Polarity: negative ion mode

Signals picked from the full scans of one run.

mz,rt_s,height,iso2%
467.318,957,1.4e2,9
405.270,957,1.2e2,-
200.857,958,1.3e2,-
481.330,971,5.4e1,-
101.932,971,4.8e1,-
200.858,977,1.4e2,-
684.510,978,1.3e2,-
685.500,979,5.7e1,-
741.434,979,5.3e1,-
685.510,980,5.4e1,-
113.927,981,4.8e1,-
572.428,983,2.5e2,-
200.858,983,1.3e2,-
572.433,985,2.6e2,-
423.326,986,5.0e1,-
117.923,986,6.0e1,-
495.312,987,2.0e2,7
199.852,987,7.4e1,-
495.317,987,1.7e2,8
405.268,990,1.2e2,-
523.341,992,5.8e1,-
451.320,995,8.6e2,-
925.227,995,4.7e1,-
467.342,997,6.7e1,-
805.619,999,4.7e1,-
117.926,1002,5.4e1,-
117.922,1009,5.8e1,-
697.509,1011,4.7e1,-
117.926,1013,5.1e1,-
451.324,1013,8.9e1,-
437.343,1015,3.6e2,-
805.630,1015,5.8e1,-
117.927,1018,5.1e1,-
791.494,1019,1.8e2,-
134.894,1022,2.5e2,-
101.932,1022,5.3e1,-
465.332,1023,1.7e3,9
117.924,1023,6.4e1,-
200.858,1023,1.6e2,-
199.851,1023,1.1e2,-
805.618,1023,6.5e1,-
218.823,1024,6.7e1,-
437.341,1024,4.9e1,-
479.318,1025,2.2e2,-
100.931,1025,2.7e2,-
234.823,1026,7.6e1,-
101.933,1026,6.2e1,-
697.518,1026,6.6e1,-
218.826,1028,5.5e1,-
481.331,1028,3.1e2,-
144.924,1028,6.4e1,-
481.334,1029,3.2e2,11
452.357,1031,1.9e2,-
234.821,1031,6.7e1,-
669.525,1036,2.5e2,-
479.348,1036,1.2e2,-
112.985,1037,1.4e2,-
115.916,1039,4.7e2,-
763.577,1039,4.9e1,-
405.269,1042,1.5e2,-
697.521,1044,8.1e1,-
806.624,1044,4.8e1,-
763.571,1044,4.9e1,-
467.316,1046,7.0e1,-
465.336,1046,6.5e1,-
697.510,1046,5.6e1,-
136.892,1048,1.2e2,-
234.819,1048,6.4e1,-
451.339,1048,5.7e1,-
806.630,1049,4.9e1,-
234.824,1050,5.3e1,-
763.578,1051,4.9e1,-
806.620,1051,4.7e1,-
465.355,1052,1.2e2,-
234.819,1053,5.6e1,-
669.495,1055,1.4e2,-
123.904,1056,6.9e1,-
125.902,1056,5.6e1,-
405.268,1057,2.0e2,-
132.870,1057,5.8e1,-
806.633,1057,4.7e1,-
405.266,1059,1.7e2,-
200.860,1059,7.0e1,-
123.900,1059,5.2e1,-
451.338,1060,5.4e1,-
697.483,1062,2.8e2,-
102.911,1069,4.1e2,-
104.910,1069,2.9e2,-
114.939,1069,2.7e2,-
148.900,1069,2.6e2,-
157.932,1069,1.2e2,-
180.862,1070,5.8e2,-
178.865,1070,4.8e2,-
136.872,1070,4.4e2,-
134.875,1070,3.8e2,-
138.870,1070,3.3e2,-
693.606,1070,1.3e2,-
461.781,1070,8.2e1,-
170.833,1070,5.6e2,-
168.837,1070,4.1e2,-
174.831,1070,2.9e2,-
465.781,1070,1.0e2,-
172.833,1071,2.8e2,-
102.949,1071,1.2e2,-
146.938,1071,9.8e1,-
116.928,1072,1.9e2,-
128.878,1072,8.9e1,-
304.710,1072,8.9e1,-
198.813,1072,7.3e1,-
163.847,1072,5.0e1,-
201.803,1073,2.7e2,-
193.816,1073,1.4e2,-
158.847,1073,1.3e2,-
269.741,1073,1.0e2,-
241.798,1073,1.0e2,-
164.836,1073,2.8e2,-
127.872,1074,1.2e2,-
277.776,1074,7.0e1,-
141.870,1074,6.8e1,-
125.873,1074,1.6e2,-
126.882,1075,1.1e2,-
287.796,1075,6.3e1,-
207.833,1075,6.9e1,-
297.826,1075,6.7e1,-
253.837,1076,6.0e1,-
180.899,1077,1.0e2,-
136.911,1077,8.5e1,-
469.778,1077,6.0e1,-
352.853,1078,7.4e1,-
654.640,1078,6.1e1,-
173.871,1079,9.4e1,-
174.878,1079,6.6e1,-
102.949,1079,1.6e2,-
146.938,1079,1.2e2,-
262.861,1079,9.8e1,-
263.867,1080,1.2e2,-
307.856,1080,1.2e2,-
671.637,1080,5.3e1,-
453.787,1080,7.2e1,-
190.928,1081,1.5e2,-
262.858,1081,1.1e2,-
570.704,1081,9.0e1,-
218.867,1081,6.7e1,-
541.712,1081,6.3e1,-
364.794,1081,5.1e1,-
145.932,1081,4.9e1,-
217.863,1082,1.1e2,-
424.784,1083,4.7e1,-
525.720,1083,5.6e1,-
469.784,1083,5.1e1,-
334.794,1084,5.2e1,-
217.860,1086,8.4e1,-
173.872,1094,5.3e1,-
263.867,1098,5.3e1,-
217.859,1102,4.8e1,-
137.009,1114,5.3e1,-
102.948,1121,4.7e1,-
137.008,1151,5.2e1,-
